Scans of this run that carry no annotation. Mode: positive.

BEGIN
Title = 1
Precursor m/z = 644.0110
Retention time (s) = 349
123.116; 8 / 150.133; 9 /
213.906; 6 / 262.014; 12 /
264.272; 7 / 271.980; 8 /
282.859; 7 / 314.929; 10 /
333.918; 6 / 338.214; 6 /
358.899; 6 / 360.809; 7 /
397.029; 6 / 401.913; 9 /
422.096; 7 / 423.456; 8 /
428.947; 8 / 435.883; 7 /
443.940; 6 / 461.322; 8 /
462.951; 7 / 565.890; 6 /
578.883; 6 / 597.212; 6 /
622.032; 7 / 641.925; 8 /
642.356; 7 / 644.012; 100
END

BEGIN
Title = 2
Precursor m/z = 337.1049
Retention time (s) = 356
83.083; 7 / 155.002; 7 /
158.964; 8 / 195.049; 7 /
216.102; 11 / 237.027; 8 /
294.126; 7 / 294.965; 9 /
301.846; 10 / 310.870; 5 /
311.049; 10 / 312.991; 9 /
337.106; 100
END

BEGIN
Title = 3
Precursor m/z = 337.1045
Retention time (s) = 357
86.055; 6 / 95.084; 5 /
100.075; 6 / 172.884; 4 /
179.094; 6 / 216.971; 6 /
217.073; 4 / 227.152; 3 /
246.965; 3 / 249.014; 7 /
255.861; 6 / 258.964; 3 /
276.030; 4 / 294.905; 5 /
296.007; 7 / 297.903; 4 /
298.917; 4 / 308.940; 7 /
333.053; 6 / 335.255; 6 /
337.104; 100
END

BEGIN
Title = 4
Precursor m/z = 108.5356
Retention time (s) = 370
79.007; 26 / 87.003; 100 /
92.060; 55 / 96.007; 60
END

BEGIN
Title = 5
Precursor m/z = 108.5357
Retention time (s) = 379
86.983; 33 / 87.003; 41 /
87.099; 34 / 96.009; 100 /
98.009; 44
END

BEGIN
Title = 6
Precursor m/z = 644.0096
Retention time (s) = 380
188.868; 10 / 216.035; 8 /
246.086; 8 / 254.879; 11 /
259.010; 10 / 346.202; 9 /
378.918; 8 / 384.889; 10 /
393.040; 9 / 407.056; 12 /
432.941; 9 / 450.913; 11 /
497.015; 9 / 511.123; 14 /
517.603; 15 / 522.961; 8 /
524.281; 8 / 524.821; 10 /
532.841; 9 / 534.871; 9 /
537.076; 10 / 549.281; 9 /
554.787; 9 / 556.644; 15 /
595.426; 8 / 606.321; 14 /
607.864; 17 / 644.015; 100
END

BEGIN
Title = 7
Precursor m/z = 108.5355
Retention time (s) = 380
87.002; 40 / 96.008; 100 /
98.124; 8
END

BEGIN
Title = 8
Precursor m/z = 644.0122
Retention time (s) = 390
176.081; 12 / 183.029; 7 /
191.068; 10 / 193.023; 9 /
201.107; 10 / 239.167; 9 /
331.005; 9 / 341.244; 14 /
345.798; 9 / 366.444; 6 /
378.180; 8 / 399.971; 8 /
461.786; 8 / 465.060; 7 /
472.496; 7 / 472.977; 8 /
490.874; 8 / 496.764; 8 /
536.241; 6 / 565.850; 8 /
570.522; 8 / 585.864; 11 /
605.872; 12 / 618.898; 7 /
623.696; 9 / 630.858; 15 /
634.501; 8 / 644.013; 100
END

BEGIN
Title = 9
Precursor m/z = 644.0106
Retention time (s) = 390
170.130; 6 / 285.951; 8 /
287.178; 8 / 326.991; 7 /
337.889; 7 / 366.144; 12 /
374.834; 8 / 392.458; 15 /
410.880; 7 / 412.730; 6 /
439.978; 9 / 465.480; 11 /
484.012; 9 / 501.841; 7 /
503.358; 8 / 507.857; 7 /
560.747; 8 / 580.687; 8 /
584.054; 7 / 597.147; 7 /
609.181; 6 / 622.038; 8 /
636.097; 14 / 636.745; 7 /
639.781; 7 / 640.995; 12 /
641.505; 11 / 644.013; 100
END

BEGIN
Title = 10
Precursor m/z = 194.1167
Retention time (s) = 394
109.080; 12 / 110.073; 10 /
133.048; 15 / 133.072; 14 /
135.039; 35 / 138.900; 17 /
142.979; 9 / 150.007; 10 /
151.963; 14 / 158.994; 8 /
170.119; 5 / 175.150; 12 /
185.010; 13 / 194.118; 100
END

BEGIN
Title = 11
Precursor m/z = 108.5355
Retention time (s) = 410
87.001; 18 / 95.030; 11 /
96.509; 14 / 98.335; 8 /
98.513; 100 / 98.534; 5
END

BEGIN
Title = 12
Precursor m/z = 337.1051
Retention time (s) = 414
105.034; 9 / 123.114; 5 /
136.007; 3 / 136.935; 3 /
175.076; 6 / 176.936; 4 /
185.012; 6 / 216.060; 4 /
222.993; 4 / 228.923; 4 /
233.023; 4 / 245.903; 5 /
248.010; 5 / 279.052; 5 /
286.919; 3 / 295.112; 5 /
299.127; 4 / 299.896; 3 /
310.852; 6 / 317.957; 5 /
331.216; 6 / 332.218; 4 /
337.103; 100
END

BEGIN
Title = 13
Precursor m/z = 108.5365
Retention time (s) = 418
87.003; 12 / 96.009; 42 /
97.517; 11 / 98.510; 100 /
98.637; 8 / 104.023; 6
END

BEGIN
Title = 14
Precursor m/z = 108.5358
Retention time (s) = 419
87.002; 13 / 96.509; 23 /
97.516; 11 / 98.512; 100 /
105.698; 5 / 106.516; 17
END

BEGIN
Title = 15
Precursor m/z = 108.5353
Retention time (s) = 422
87.004; 100 / 95.923; 12 /
104.034; 11
END

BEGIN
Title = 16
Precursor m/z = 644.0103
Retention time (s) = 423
84.045; 12 / 185.034; 13 /
225.159; 9 / 289.006; 11 /
299.277; 13 / 301.989; 14 /
324.185; 13 / 341.308; 10 /
382.748; 13 / 396.721; 24 /
398.936; 9 / 462.843; 9 /
498.868; 9 / 518.269; 11 /
525.225; 11 / 529.727; 11 /
536.331; 11 / 536.738; 13 /
541.216; 10 / 552.942; 12 /
582.351; 10 / 586.905; 9 /
609.256; 15 / 620.957; 8 /
622.037; 8 / 631.137; 10 /
641.974; 12 / 644.009; 100
END

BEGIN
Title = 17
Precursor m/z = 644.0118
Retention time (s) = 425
142.065; 8 / 246.955; 9 /
285.129; 9 / 311.959; 16 /
327.879; 16 / 400.958; 10 /
404.443; 13 / 414.976; 8 /
449.804; 7 / 451.095; 8 /
464.759; 8 / 514.914; 8 /
518.778; 9 / 522.105; 10 /
546.331; 11 / 547.622; 12 /
552.164; 9 / 555.856; 10 /
563.943; 9 / 567.003; 11 /
569.695; 12 / 576.280; 11 /
600.225; 10 / 602.777; 8 /
611.667; 15 / 641.492; 9 /
641.654; 10 / 644.005; 100
END

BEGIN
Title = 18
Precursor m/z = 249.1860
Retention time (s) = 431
115.039; 4 / 115.998; 6 /
175.062; 4 / 184.987; 5 /
193.118; 25 / 212.986; 2 /
214.010; 6 / 222.941; 5 /
238.034; 3 / 243.987; 7 /
249.182; 100
END

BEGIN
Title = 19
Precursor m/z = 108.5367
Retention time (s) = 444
96.008; 12 / 98.512; 100 /
106.519; 8
END

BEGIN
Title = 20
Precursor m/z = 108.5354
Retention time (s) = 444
87.005; 64 / 88.023; 36 /
96.010; 100
END

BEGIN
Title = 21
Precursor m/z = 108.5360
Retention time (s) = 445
87.007; 100 / 94.011; 62 /
99.012; 98
END

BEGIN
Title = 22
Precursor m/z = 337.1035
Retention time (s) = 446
97.982; 6 / 158.959; 5 /
165.087; 7 / 177.004; 6 /
181.152; 6 / 194.083; 5 /
210.122; 12 / 213.958; 8 /
229.968; 5 / 230.836; 7 /
265.035; 3 / 275.000; 5 /
285.882; 4 / 289.880; 7 /
305.121; 6 / 309.957; 5 /
313.199; 7 / 314.938; 4 /
316.882; 8 / 316.987; 4 /
335.181; 5 / 337.102; 100
END

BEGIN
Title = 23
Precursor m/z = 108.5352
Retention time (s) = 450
96.009; 100 / 99.947; 41
END

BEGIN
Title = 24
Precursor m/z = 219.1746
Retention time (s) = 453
109.068; 13 / 114.974; 12 /
135.925; 6 / 159.008; 10 /
161.091; 7 / 165.010; 9 /
165.084; 11 / 196.028; 8 /
203.134; 8 / 204.053; 8 /
219.174; 100
END

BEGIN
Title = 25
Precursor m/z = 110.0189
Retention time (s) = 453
87.003; 100 / 88.022; 27 /
90.948; 25 / 92.901; 17 /
95.011; 24 / 96.010; 76
END

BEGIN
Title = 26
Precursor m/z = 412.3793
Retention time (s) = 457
81.073; 4 / 90.974; 5 /
119.079; 4 / 128.069; 5 /
154.945; 4 / 163.006; 7 /
203.053; 4 / 214.983; 5 /
215.170; 5 / 241.976; 4 /
255.234; 9 / 256.236; 7 /
256.259; 5 / 272.258; 15 /
276.939; 5 / 282.925; 4 /
312.290; 21 / 321.215; 4 /
323.229; 8 / 348.840; 5 /
358.103; 5 / 361.204; 8 /
381.734; 5 / 381.784; 4 /
397.196; 5 / 406.972; 8 /
409.777; 4 / 412.382; 100
END

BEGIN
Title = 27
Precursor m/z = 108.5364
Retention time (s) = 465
87.005; 100 / 96.007; 85 /
96.044; 34 / 97.029; 51 /
104.942; 16 / 105.017; 49
END

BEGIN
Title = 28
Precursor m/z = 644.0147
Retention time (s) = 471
130.061; 6 / 134.926; 5 /
203.176; 9 / 232.068; 13 /
232.920; 8 / 246.117; 5 /
289.002; 8 / 356.902; 8 /
392.782; 10 / 407.945; 11 /
420.806; 7 / 427.864; 8 /
437.980; 9 / 455.153; 9 /
479.151; 9 / 501.023; 6 /
504.967; 6 / 517.816; 11 /
520.806; 6 / 522.899; 7 /
524.945; 13 / 538.864; 7 /
551.796; 9 / 552.972; 7 /
563.770; 14 / 590.872; 6 /
594.937; 6 / 644.010; 100
END

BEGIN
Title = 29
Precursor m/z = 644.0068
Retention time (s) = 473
87.059; 16 / 110.066; 9 /
137.130; 12 / 229.123; 10 /
255.896; 8 / 257.139; 8 /
264.271; 7 / 294.976; 10 /
328.147; 8 / 341.294; 9 /
393.983; 8 / 396.925; 10 /
421.735; 12 / 450.001; 11 /
461.729; 12 / 474.158; 10 /
479.970; 10 / 506.822; 9 /
510.917; 8 / 532.770; 10 /
550.921; 7 / 595.008; 9 /
595.103; 8 / 606.468; 9 /
620.289; 9 / 620.575; 12 /
621.795; 8 / 644.007; 100
END

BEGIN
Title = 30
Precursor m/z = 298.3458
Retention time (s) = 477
80.948; 11 / 165.914; 11 /
169.080; 18 / 172.962; 10 /
186.221; 7 / 192.842; 12 /
202.032; 11 / 220.918; 6 /
236.024; 8 / 249.002; 7 /
250.992; 13 / 254.287; 10 /
256.160; 6 / 256.944; 7 /
257.105; 13 / 257.247; 5 /
258.240; 5 / 275.046; 14 /
275.258; 8 / 294.895; 11 /
295.937; 11 / 298.346; 100
END

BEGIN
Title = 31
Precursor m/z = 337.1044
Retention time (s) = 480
80.949; 6 / 85.068; 5 /
160.989; 7 / 165.018; 5 /
168.831; 5 / 219.090; 7 /
220.970; 6 / 226.859; 6 /
247.104; 5 / 253.830; 4 /
264.935; 4 / 276.996; 4 /
293.950; 6 / 294.114; 5 /
301.202; 3 / 316.898; 4 /
319.289; 10 / 321.182; 7 /
334.069; 8 / 334.895; 5 /
337.107; 100
END

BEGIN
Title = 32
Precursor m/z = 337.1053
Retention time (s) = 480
129.091; 5 / 152.119; 4 /
192.925; 6 / 232.932; 8 /
243.083; 9 / 256.971; 11 /
263.198; 8 / 266.142; 4 /
281.044; 3 / 282.983; 5 /
288.989; 8 / 290.889; 10 /
291.874; 6 / 308.946; 7 /
335.249; 5 / 337.104; 100
END

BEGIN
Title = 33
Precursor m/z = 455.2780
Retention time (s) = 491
83.082; 6 / 95.077; 5 /
136.927; 4 / 171.070; 4 /
189.162; 4 / 190.963; 4 /
203.160; 5 / 213.162; 4 /
213.978; 4 / 223.962; 4 /
225.082; 3 / 241.942; 4 /
241.975; 5 / 246.861; 4 /
259.980; 4 / 278.103; 5 /
313.206; 7 / 365.014; 4 /
375.708; 4 / 388.822; 4 /
398.460; 4 / 414.754; 11 /
415.752; 4 / 417.399; 4 /
417.876; 6 / 421.476; 4 /
429.039; 5 / 455.277; 100
END

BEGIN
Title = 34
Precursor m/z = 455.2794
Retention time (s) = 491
99.085; 4 / 121.094; 3 /
154.937; 3 / 164.999; 3 /
173.116; 3 / 184.074; 4 /
231.989; 5 / 241.979; 5 /
259.986; 12 / 281.186; 3 /
291.883; 3 / 302.956; 4 /
314.282; 4 / 323.939; 5 /
339.240; 3 / 360.930; 4 /
379.316; 5 / 414.751; 17 /
418.301; 4 / 422.299; 4 /
424.255; 3 / 424.810; 3 /
429.461; 3 / 433.731; 4 /
435.299; 3 / 443.986; 3 /
446.805; 3 / 455.279; 100
END

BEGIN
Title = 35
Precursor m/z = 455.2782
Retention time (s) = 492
88.042; 8 / 105.109; 6 /
121.101; 4 / 159.000; 7 /
234.179; 6 / 237.033; 4 /
259.996; 5 / 267.934; 6 /
268.842; 4 / 291.726; 5 /
292.982; 4 / 311.163; 4 /
314.279; 4 / 326.007; 5 /
367.260; 4 / 382.227; 4 /
390.178; 4 / 393.198; 4 /
400.168; 5 / 404.914; 4 /
414.759; 19 / 414.974; 4 /
415.127; 5 / 415.261; 31 /
415.332; 5 / 433.816; 4 /
435.308; 6 / 455.280; 100
END

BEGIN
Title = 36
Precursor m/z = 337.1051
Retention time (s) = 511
85.100; 6 / 199.950; 9 /
224.123; 15 / 240.051; 7 /
258.147; 8 / 289.881; 7 /
296.249; 6 / 312.965; 9 /
333.952; 8 / 335.211; 11 /
337.105; 100
END

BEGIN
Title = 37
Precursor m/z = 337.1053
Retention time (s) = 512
151.085; 6 / 188.087; 9 /
190.119; 8 / 190.971; 9 /
244.911; 7 / 250.938; 7 /
257.865; 8 / 262.215; 6 /
277.205; 6 / 282.828; 7 /
290.130; 7 / 291.866; 6 /
293.147; 6 / 298.963; 9 /
308.852; 7 / 318.121; 11 /
321.320; 7 / 332.149; 6 /
334.000; 7 / 335.220; 8 /
337.108; 100
END

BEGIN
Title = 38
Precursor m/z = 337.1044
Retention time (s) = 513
89.060; 57 / 97.097; 55 /
111.118; 66 / 127.974; 30 /
152.046; 100 / 185.044; 48 /
205.908; 48 / 235.864; 70 /
248.125; 41 / 274.016; 25 /
294.886; 48 / 298.914; 52 /
304.937; 52 / 313.226; 66 /
316.156; 57 / 316.315; 32 /
319.157; 43 / 323.932; 61
END

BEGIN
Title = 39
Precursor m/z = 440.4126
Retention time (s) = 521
89.051; 3 / 123.111; 4 /
134.098; 5 / 167.001; 3 /
216.889; 3 / 241.988; 4 /
283.265; 17 / 284.268; 5 /
286.924; 4 / 287.150; 4 /
295.961; 5 / 302.312; 5 /
302.945; 3 / 308.890; 3 /
330.871; 3 / 333.168; 3 /
340.316; 11 / 341.322; 9 /
356.961; 3 / 368.930; 3 /
393.003; 3 / 398.779; 6 /
419.803; 3 / 420.293; 5 /
421.013; 4 / 436.800; 3 /
438.395; 3 / 440.412; 100
END

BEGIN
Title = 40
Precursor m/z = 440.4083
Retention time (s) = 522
88.039; 10 / 89.063; 7 /
131.081; 9 / 147.029; 7 /
185.012; 8 / 189.009; 9 /
224.934; 6 / 258.045; 7 /
272.908; 9 / 283.266; 20 /
285.945; 8 / 287.153; 7 /
299.150; 8 / 300.287; 12 /
301.289; 7 / 305.060; 9 /
339.231; 9 / 340.319; 43 /
340.857; 7 / 343.208; 8 /
364.997; 6 / 392.746; 10 /
393.216; 8 / 410.164; 7 /
415.185; 7 / 428.810; 11 /
438.311; 10 / 440.410; 100
END

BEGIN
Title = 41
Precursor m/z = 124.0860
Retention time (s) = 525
84.957; 6 / 124.087; 100
END

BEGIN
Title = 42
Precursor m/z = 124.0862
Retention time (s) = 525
123.050; 19 / 123.074; 8 /
124.034; 10 / 124.085; 100
END

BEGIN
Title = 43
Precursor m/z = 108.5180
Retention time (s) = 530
86.005; 10 / 88.027; 17 /
96.009; 13 / 96.508; 15 /
98.511; 100
END

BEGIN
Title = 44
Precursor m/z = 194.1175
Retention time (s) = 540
96.087; 12 / 135.038; 21 /
138.066; 6 / 138.138; 15 /
151.063; 7 / 169.951; 12 /
179.047; 13 / 188.970; 15 /
194.118; 100
END

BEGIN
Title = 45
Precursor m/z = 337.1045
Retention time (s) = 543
84.956; 6 / 150.923; 6 /
174.037; 5 / 201.983; 6 /
245.033; 3 / 262.917; 10 /
278.890; 4 / 278.940; 6 /
321.147; 6 / 335.258; 6 /
337.104; 100
END

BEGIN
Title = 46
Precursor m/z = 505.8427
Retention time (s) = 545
116.981; 7 / 149.129; 7 /
161.993; 8 / 237.992; 8 /
244.913; 7 / 263.051; 16 /
264.050; 10 / 264.271; 21 /
265.275; 10 / 279.043; 9 /
289.981; 8 / 319.044; 7 /
319.109; 22 / 328.862; 6 /
337.800; 8 / 343.788; 8 /
375.167; 37 / 376.148; 11 /
397.150; 8 / 409.111; 7 /
431.233; 21 / 432.236; 13 /
463.235; 16 / 487.295; 57 /
488.257; 13 / 488.308; 15 /
504.320; 10 / 505.845; 100
END

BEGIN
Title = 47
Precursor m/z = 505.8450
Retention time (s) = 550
110.070; 5 / 161.012; 6 /
194.992; 5 / 221.017; 7 /
252.272; 7 / 260.118; 6 /
264.269; 30 / 321.043; 7 /
330.968; 5 / 343.792; 5 /
374.271; 7 / 375.177; 14 /
381.064; 9 / 422.331; 8 /
426.316; 5 / 431.236; 5 /
432.268; 8 / 436.794; 6 /
445.317; 7 / 448.348; 8 /
450.732; 7 / 464.265; 6 /
467.094; 6 / 474.258; 5 /
487.298; 14 / 488.297; 6 /
504.156; 6 / 505.844; 100
END

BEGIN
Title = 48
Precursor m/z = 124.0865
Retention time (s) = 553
109.033; 6 / 124.086; 100
END

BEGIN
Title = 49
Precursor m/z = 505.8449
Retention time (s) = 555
136.934; 30 / 154.934; 61 /
157.119; 33 / 162.015; 31 /
177.006; 31 / 186.049; 45 /
201.014; 54 / 237.025; 30 /
244.904; 39 / 252.260; 45 /
254.278; 33 / 264.269; 100 /
265.272; 52 / 266.286; 52 /
282.924; 39 / 298.973; 30 /
348.214; 34 / 355.201; 37 /
363.302; 31 / 367.199; 33 /
375.169; 31 / 378.341; 45 /
424.828; 42 / 431.321; 34 /
433.722; 40 / 435.827; 31 /
477.340; 33 / 488.308; 37
END

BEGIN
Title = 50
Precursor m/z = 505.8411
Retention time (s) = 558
97.100; 8 / 98.002; 6 /
158.978; 7 / 159.000; 8 /
237.031; 6 / 253.279; 7 /
261.023; 6 / 264.261; 14 /
267.284; 9 / 279.049; 8 /
285.028; 6 / 298.979; 6 /
301.017; 6 / 303.047; 9 /
305.047; 8 / 321.056; 10 /
337.796; 9 / 346.138; 7 /
346.785; 9 / 350.239; 6 /
367.315; 12 / 448.344; 12 /
463.261; 8 / 463.524; 8 /
463.760; 6 / 503.273; 6 /
504.262; 6 / 505.843; 100
END

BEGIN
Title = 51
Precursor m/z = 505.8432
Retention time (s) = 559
194.947; 9 / 207.018; 9 /
219.023; 9 / 225.020; 11 /
233.092; 9 / 247.056; 10 /
258.964; 11 / 264.263; 46 /
266.287; 11 / 267.291; 14 /
279.234; 10 / 295.073; 10 /
316.983; 11 / 334.789; 26 /
335.012; 12 / 352.132; 14 /
398.789; 11 / 421.938; 10 /
423.164; 9 / 431.305; 11 /
441.782; 16 / 448.338; 20 /
452.762; 13 / 464.235; 14 /
484.208; 11 / 487.817; 12 /
496.860; 13 / 505.839; 100
END

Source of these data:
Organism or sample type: Homo sapiens
Mass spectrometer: maXis
This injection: blank injection
Material: sputum
Method: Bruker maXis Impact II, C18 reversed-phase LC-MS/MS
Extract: ethyl acetate and methanol
Clinical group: cystic fibrosis
Project: Longitudinal CF Sputum Samples
Repository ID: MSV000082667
